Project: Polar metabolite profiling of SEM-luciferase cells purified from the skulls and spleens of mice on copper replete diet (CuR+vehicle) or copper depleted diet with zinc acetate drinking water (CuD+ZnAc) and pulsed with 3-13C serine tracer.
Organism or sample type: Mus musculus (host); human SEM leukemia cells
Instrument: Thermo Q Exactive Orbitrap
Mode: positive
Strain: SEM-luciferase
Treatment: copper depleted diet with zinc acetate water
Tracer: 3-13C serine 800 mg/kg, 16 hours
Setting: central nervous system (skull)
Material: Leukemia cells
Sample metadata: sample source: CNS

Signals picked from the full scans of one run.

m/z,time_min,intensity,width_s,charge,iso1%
176.113,3.83,1.8e7,29,-,-
811.945,3.83,7.8e6,79,-,-
172.106,3.83,2.0e6,28,-,-
289.046,3.85,1.8e7,23,1,13
124.086,3.85,2.9e6,3,-,-
103.054,3.85,2.7e6,16,1,12
175.109,3.85,1.8e6,26,-,-
139.118,4.06,2.9e6,6,-,-
810.949,4.08,1.2e7,78,-,-
86.096,4.14,1.0e7,7,-,-
339.329,4.14,1.8e6,81,-,-
137.045,4.16,3.7e6,6,-,-
812.947,4.18,2.3e6,79,1,33
137.045,4.24,4.3e6,9,1,10
413.983,4.27,1.5e8,78,1,16
124.086,4.27,2.4e6,5,-,-
378.950,4.27,2.1e6,72,-,-
338.327,4.29,7.5e6,84,-,-
204.121,4.35,1.6e8,28,1,10
86.096,4.39,2.0e7,6,-,-
132.101,4.45,1.1e8,38,1,0
133.105,4.45,7.5e6,38,-,-
74.096,4.45,3.3e6,38,-,-
144.982,4.45,3.0e6,96,-,-
83.060,4.45,1.8e6,117,-,-
76.075,4.46,2.4e6,19,-,-
86.096,4.48,2.9e7,11,1,6
301.037,4.50,7.0e6,15,1,11
148.060,4.50,2.3e6,48,1,7
814.902,4.58,1.4e7,32,1,35
86.096,4.62,2.1e7,13,-,-
139.118,4.62,1.6e7,38,-,-
92.110,4.62,3.1e6,36,-,-
118.119,4.62,2.0e6,21,-,-
194.084,4.62,1.9e6,16,-,-
118.081,4.66,7.1e6,11,-,-
124.086,4.66,4.8e6,6,-,-
118.079,4.66,2.1e6,17,-,-
118.052,4.69,2.3e6,26,-,-
118.089,4.71,6.8e6,11,1,5
118.082,4.71,5.8e6,17,-,-
119.083,4.73,4.1e6,17,1,6
263.068,4.73,2.5e6,26,1,13
140.068,4.73,2.4e6,18,-,-
74.096,4.73,2.2e6,16,-,-
118.086,4.75,1.0e9,16,1,6
235.161,4.75,7.8e6,18,1,10
124.086,4.75,2.9e6,5,-,-
176.139,4.81,7.9e6,27,1,8
118.051,4.85,1.9e6,9,-,-
119.083,4.87,2.9e6,6,-,-
102.055,4.92,3.8e6,8,-,-
119.089,4.96,2.9e7,5,-,-
88.075,4.98,1.7e6,19,-,-
188.070,5.00,5.2e7,23,1,11
205.095,5.00,4.5e7,22,1,13
133.031,5.00,1.9e7,23,1,7
156.071,5.00,1.2e7,21,-,-
138.048,5.00,3.2e6,23,-,-
74.096,5.00,2.5e6,26,1,5
146.059,5.00,2.4e6,24,1,11
150.058,5.02,1.0e8,23,1,6
104.052,5.02,5.7e6,23,1,7
118.082,5.04,1.9e6,10,-,-
102.055,5.06,8.0e6,8,-,-
130.158,5.23,1.4e7,103,-,-
132.101,5.27,7.6e6,15,-,-
185.091,5.27,3.1e6,5,-,-
120.065,5.36,1.9e7,40,-,-
102.055,5.36,1.9e7,20,-,-
130.158,5.40,2.5e7,17,1,8
74.096,5.42,2.5e6,8,-,-
185.091,5.46,2.6e6,7,1,8
148.096,5.48,4.8e6,22,-,-
144.982,5.48,1.8e6,51,-,-
104.070,5.50,2.5e6,9,1,7
104.070,5.55,2.6e6,8,1,7
74.096,5.55,2.3e6,5,-,-
130.086,5.57,8.9e6,18,1,6
72.081,5.71,7.4e6,8,-,-
124.086,5.71,1.8e6,40,-,-
72.081,5.78,8.6e6,20,1,6
124.100,5.78,3.1e6,24,-,-
88.112,5.78,2.4e6,60,-,-
74.096,5.78,2.1e6,8,-,-
178.122,5.82,2.0e6,53,1,15
119.089,5.86,5.7e6,5,-,-
70.065,5.90,7.0e6,8,-,-
241.150,5.92,5.9e6,22,1,14
836.886,5.92,2.0e6,20,1,41
102.127,5.94,1.5e7,14,1,7
116.067,5.94,2.2e6,5,-,-
74.096,5.96,2.4e6,9,-,-
70.065,6.03,9.7e6,15,-,-
122.084,6.03,9.0e6,25,-,-
158.153,6.03,5.7e6,26,-,-
116.070,6.05,5.1e8,26,1,6
228.083,6.05,2.2e6,6,-,-
116.074,6.09,3.3e6,20,-,-
116.074,6.11,3.9e6,28,-,-
88.112,6.13,3.2e6,18,-,-
117.067,6.13,2.0e6,18,-,-
230.182,6.15,9.5e6,25,1,13
136.075,6.15,8.9e6,5,-,-
786.133,6.15,1.8e6,15,1,40
123.043,6.17,5.7e6,5,-,-
155.010,6.17,3.8e6,14,1,6
147.043,6.17,2.9e6,5,-,-
194.047,6.17,2.4e6,15,1,9
74.096,6.19,3.3e6,14,-,-
117.073,6.21,2.9e7,8,-,-
139.122,6.21,6.7e6,92,-,-
229.150,6.21,2.7e6,23,1,14
478.145,6.21,2.7e6,15,2,49
378.120,6.22,1.4e7,16,1,17
145.099,6.22,2.7e6,6,-,-
90.091,6.22,1.8e6,16,-,-
170.092,6.24,6.0e7,15,1,7
70.065,6.24,6.9e6,10,-,-
136.075,6.26,2.9e7,7,-,-
321.115,6.26,2.2e6,17,1,14
88.112,6.28,5.9e6,8,-,-
182.080,6.32,1.2e8,15,1,10
263.068,6.32,6.5e7,19,1,11
165.054,6.32,3.0e7,15,1,10
136.075,6.32,2.9e7,8,1,9
245.059,6.32,1.9e7,18,1,11
123.044,6.32,1.2e7,13,1,7
285.048,6.32,8.5e6,17,1,13
147.043,6.32,6.9e6,10,1,10
174.084,6.32,3.3e6,15,-,-
115.039,6.32,2.8e6,21,-,-
192.108,6.34,1.6e7,16,-,-
119.049,6.34,6.4e6,14,1,9
145.099,6.34,3.5e6,9,-,-
444.124,6.34,3.3e6,11,1,24
118.065,6.34,1.8e6,14,1,13
124.086,6.38,2.1e6,6,-,-
162.104,6.38,1.9e6,16,-,-
176.139,6.42,5.8e6,31,1,7
150.058,6.42,3.0e6,24,-,-
74.096,6.43,3.7e6,15,-,-
73.076,6.43,2.0e6,5,-,-
111.091,6.43,1.8e6,120,1,10
124.086,6.47,1.4e7,5,1,4
88.112,6.47,1.2e7,11,-,-
371.094,6.47,2.0e6,18,1,20
162.112,6.49,4.5e8,21,1,7
160.133,6.49,2.4e6,21,-,-
721.473,6.49,2.1e6,92,-,-
146.117,6.55,9.2e7,21,1,0
147.120,6.55,6.9e6,21,1,3
74.096,6.57,4.0e6,18,-,-
162.117,6.57,2.2e6,20,-,-
280.127,6.57,1.7e6,87,1,18
88.112,6.59,1.3e7,8,-,-
385.110,6.63,1.1e7,18,1,21
444.354,6.63,2.2e6,79,1,29
365.155,6.70,1.8e6,17,1,15
175.107,6.72,3.8e6,18,1,8
648.428,6.72,2.8e6,83,-,-
113.107,6.72,2.1e6,38,-,-
124.086,6.74,6.3e6,8,-,-
88.112,6.78,2.0e7,16,1,6
104.070,6.78,1.2e7,16,1,4
166.053,6.78,9.9e6,17,1,6
810.102,6.82,2.6e6,18,-,-
647.424,6.88,5.8e6,84,-,-
269.032,6.89,1.6e7,32,-,-
173.020,6.89,3.7e6,32,1,4
98.984,6.89,1.9e6,32,-,-
318.992,6.91,3.1e7,21,1,11
362.104,6.91,3.3e6,15,1,13
247.052,6.93,6.5e7,32,1,7
322.999,6.93,5.1e6,21,1,7
565.022,6.93,1.7e6,13,1,18
192.050,6.95,2.3e7,26,-,-
122.081,6.95,1.6e7,20,1,4
300.983,6.97,1.9e6,21,1,12
276.135,7.18,7.1e6,14,-,-
333.022,7.20,2.2e6,33,-,-
292.000,7.22,8.3e6,34,1,8
332.061,7.24,2.2e6,16,-,-
130.159,7.30,7.5e6,70,-,-
247.134,7.30,2.9e6,20,-,-
235.088,7.32,7.9e7,15,1,9
148.096,7.32,3.3e6,21,-,-
191.102,7.37,5.2e6,19,-,-
254.063,7.37,2.4e6,15,-,-
226.177,7.37,1.7e6,88,-,-
212.093,7.39,2.0e7,19,1,8
74.096,7.39,4.2e6,18,-,-
102.054,7.41,4.9e6,13,-,-
174.039,7.41,3.5e6,14,1,8
248.107,7.41,2.1e6,11,1,14
338.327,7.45,7.7e6,14,1,23
90.055,7.45,5.3e6,22,-,-
323.050,7.45,2.7e6,11,1,13
177.043,7.47,2.5e6,26,-,-
712.034,7.47,1.8e6,24,-,-
102.054,7.49,8.2e6,5,-,-
285.037,7.49,2.3e6,24,-,-
110.071,7.53,5.9e6,8,-,-
274.084,7.53,5.6e6,14,1,15
497.029,7.53,2.6e6,24,-,-
713.033,7.55,1.9e7,24,1,8
711.036,7.55,1.7e7,24,-,-
717.027,7.55,9.4e6,24,1,8
338.036,7.55,7.2e6,25,-,-
340.031,7.55,5.8e6,25,-,-
336.039,7.55,3.6e6,26,-,-
86.060,7.55,2.5e6,18,-,-
391.033,7.55,2.1e6,25,-,-
707.042,7.55,2.1e6,25,-,-
442.034,7.55,1.8e6,25,-,-
287.034,7.55,1.7e6,23,-,-
90.055,7.56,1.6e7,7,-,-
709.039,7.56,8.6e6,24,-,-
446.028,7.56,4.9e6,24,1,9
444.031,7.56,4.0e6,25,-,-
342.028,7.56,2.8e6,24,-,-
179.040,7.56,2.5e6,24,-,-
114.054,7.56,1.9e6,18,-,-
132.065,7.58,7.1e7,18,1,6
412.095,7.58,5.0e6,10,-,-
310.101,7.58,3.7e6,11,1,15
501.023,7.58,2.6e6,24,-,-
499.026,7.60,3.6e6,23,-,-
292.093,7.60,2.0e6,15,-,-
102.055,7.62,1.5e7,8,-,-
132.076,7.64,1.0e9,18,1,5
110.071,7.64,1.3e7,7,-,-
133.073,7.64,1.2e7,17,1,8
90.055,7.66,3.3e7,6,-,-
441.137,7.66,1.0e7,15,1,25
263.138,7.66,3.5e6,15,-,-
448.025,7.66,3.0e6,24,-,-
118.079,7.66,2.7e6,11,-,-
258.216,7.66,2.6e6,16,-,-
393.030,7.66,2.5e6,24,-,-
442.102,7.66,2.0e6,21,-,-
83.060,7.66,1.8e6,171,-,-
257.997,7.66,1.7e6,13,-,-
258.129,7.66,1.7e6,18,-,-
114.066,7.68,8.6e6,17,1,6
132.071,7.68,7.9e6,16,-,-
156.076,7.70,1.3e8,18,1,6
110.071,7.70,1.6e7,7,1,10
74.060,7.70,1.2e7,14,-,-
102.127,7.70,7.6e6,16,1,11
74.096,7.70,7.3e6,21,1,6
132.072,7.70,6.1e6,16,-,-
125.075,7.70,2.6e6,15,-,-
132.035,7.70,2.2e6,17,-,-
503.020,7.70,1.7e6,16,-,-
258.102,7.72,1.8e9,17,1,9
120.065,7.72,1.3e8,19,1,4
102.054,7.72,1.9e7,13,1,6
389.160,7.72,1.4e7,13,1,14
165.087,7.72,1.2e7,21,-,-
184.072,7.72,1.0e7,17,1,8
132.081,7.72,6.4e6,21,-,-
134.080,7.72,4.7e6,18,-,-
124.999,7.74,6.5e6,13,-,-
336.074,7.74,6.4e6,22,1,10
515.179,7.74,5.4e6,13,1,17
129.065,7.74,4.8e6,18,-,-
90.055,7.76,9.2e7,6,-,-
270.140,7.76,1.7e6,33,-,-
262.095,7.77,3.2e6,15,-,-
235.088,7.79,2.7e7,18,-,-
316.149,7.79,4.2e6,13,-,-
139.122,7.81,7.7e6,80,-,-
666.097,7.83,1.1e7,13,1,33
284.097,7.83,4.0e6,11,1,15
141.998,7.83,3.7e6,24,-,-
90.055,7.85,1.5e8,7,1,4
280.082,7.85,8.6e6,16,1,11
362.067,7.85,3.4e6,26,1,9
104.106,7.87,5.7e7,7,-,-
74.060,7.87,5.1e6,8,-,-
665.130,7.87,2.2e6,16,1,32
444.353,7.87,1.9e6,18,-,-
236.091,7.89,2.1e6,19,-,-
90.055,7.91,1.5e8,9,-,-
118.086,7.91,1.7e7,13,-,-
139.122,7.91,7.5e6,10,-,-
355.051,7.93,1.2e7,17,1,15
130.049,7.95,9.1e6,6,-,-
136.061,7.95,6.3e6,6,-,-
370.033,7.98,8.5e6,10,1,17
167.154,7.98,2.4e6,424,-,-
680.116,7.98,2.2e6,8,1,26
143.154,7.98,1.8e6,23,-,-
376.109,8.00,1.5e7,15,1,14
136.061,8.00,9.9e6,8,1,13
695.100,8.00,5.7e6,7,1,35
348.054,8.02,2.0e8,13,1,16
136.061,8.04,9.5e6,7,1,14
170.057,8.04,5.8e6,16,-,-
128.017,8.04,5.6e6,5,-,-
495.037,8.04,1.8e6,7,1,17
215.068,8.06,3.7e6,10,-,-
104.107,8.08,2.5e8,10,1,6
598.065,8.08,3.6e6,9,1,22
458.075,8.08,2.7e6,22,1,18
723.080,8.10,2.9e6,9,1,30
790.102,8.10,2.3e6,13,1,35
664.082,8.12,5.0e7,16,1,30
128.017,8.12,2.2e7,6,1,2
84.044,8.12,1.2e7,7,-,-
708.099,8.12,2.6e6,15,-,-
583.081,8.12,2.4e6,17,-,-
108.011,8.14,5.3e6,8,-,-
914.118,8.14,4.7e6,13,1,48
832.590,8.14,2.2e6,9,1,67
775.042,8.14,1.8e6,15,1,20
167.048,8.16,1.2e7,18,-,-
582.557,8.16,5.7e6,10,2,61
789.099,8.16,5.6e6,13,-,-
707.572,8.16,4.5e6,9,1,45
770.081,8.16,4.0e6,7,2,52
126.021,8.17,5.4e8,19,1,0
251.030,8.17,9.8e7,15,1,4
376.032,8.17,2.3e7,13,1,8
645.064,8.17,5.0e6,10,2,59
127.021,8.17,4.1e6,17,-,-
876.081,8.17,4.1e6,11,1,28
147.082,8.17,2.2e6,22,-,-
634.560,8.17,1.8e6,9,1,43
688.554,8.17,1.7e6,9,1,68
895.100,8.17,1.7e6,7,1,70
501.036,8.19,4.5e7,11,1,13
626.046,8.19,2.5e7,11,1,18
123.055,8.19,2.1e7,19,1,8
127.025,8.19,1.2e7,17,-,-
751.063,8.19,1.0e7,10,1,26
398.011,8.19,6.0e6,19,1,12
523.014,8.19,5.6e6,16,1,14
773.045,8.19,5.2e6,15,1,23
518.059,8.19,4.6e6,11,1,14
149.080,8.19,2.4e6,18,-,-
127.018,8.19,2.2e6,18,-,-
708.070,8.19,1.7e6,9,2,122
90.055,8.21,2.2e7,11,-,-
143.048,8.21,4.2e6,19,-,-
273.011,8.21,1.9e6,21,-,-
552.049,8.23,5.3e6,14,1,19
128.026,8.23,3.1e6,17,-,-
147.076,8.25,3.5e8,22,1,6
104.107,8.25,2.0e8,6,-,-
101.071,8.25,4.4e6,21,-,-
126.016,8.25,3.3e6,14,-,-
148.073,8.25,2.9e6,21,-,-
204.042,8.25,2.6e6,80,-,-
368.063,8.25,2.4e6,18,-,-
84.044,8.27,1.6e7,16,-,-
144.982,8.27,2.6e6,25,-,-
194.065,8.29,2.6e6,22,-,-
147.081,8.29,1.7e6,22,-,-
148.003,8.31,7.4e6,31,-,-
147.070,8.31,2.2e6,9,-,-
104.107,8.35,1.9e8,10,1,0
133.060,8.35,1.5e7,6,-,-
473.091,8.35,1.3e7,14,1,16
105.110,8.37,1.1e7,17,-,-
90.055,8.38,1.9e7,6,-,-
141.018,8.38,2.1e6,22,-,-
361.166,8.38,1.9e6,15,1,24
217.079,8.38,1.6e6,10,-,-
333.072,8.40,1.9e8,51,1,13
132.065,8.40,3.0e6,11,-,-
361.040,8.40,2.1e6,16,-,-
177.039,8.42,1.0e7,22,-,-
88.039,8.44,1.9e6,6,-,-
133.060,8.46,4.9e7,9,1,5
134.044,8.46,4.6e6,7,-,-
87.055,8.46,3.7e6,10,-,-
116.034,8.46,2.8e6,10,-,-
104.070,8.46,2.2e6,16,-,-
537.007,8.48,2.4e6,33,1,27
346.004,8.48,1.9e6,10,-,-
102.127,8.50,5.3e6,9,-,-
326.094,8.50,2.8e6,8,1,16
293.088,8.52,3.0e7,9,1,11
252.102,8.52,3.4e6,10,1,13
355.052,8.58,4.6e6,10,1,15
148.051,8.58,3.2e6,10,-,-
273.067,8.58,2.2e6,11,-,-
315.068,8.59,8.6e6,13,1,8
227.111,8.59,4.6e6,14,-,-
148.068,8.59,3.8e6,17,-,-
148.107,8.59,3.1e6,17,-,-
491.070,8.59,1.7e6,13,1,42
171.076,8.61,1.0e7,17,1,10
440.056,8.61,3.2e6,15,1,24
154.074,8.61,2.8e6,15,-,-
507.044,8.61,1.9e6,13,-,-
148.060,8.63,1.4e9,16,1,0
130.049,8.63,2.9e8,17,1,6
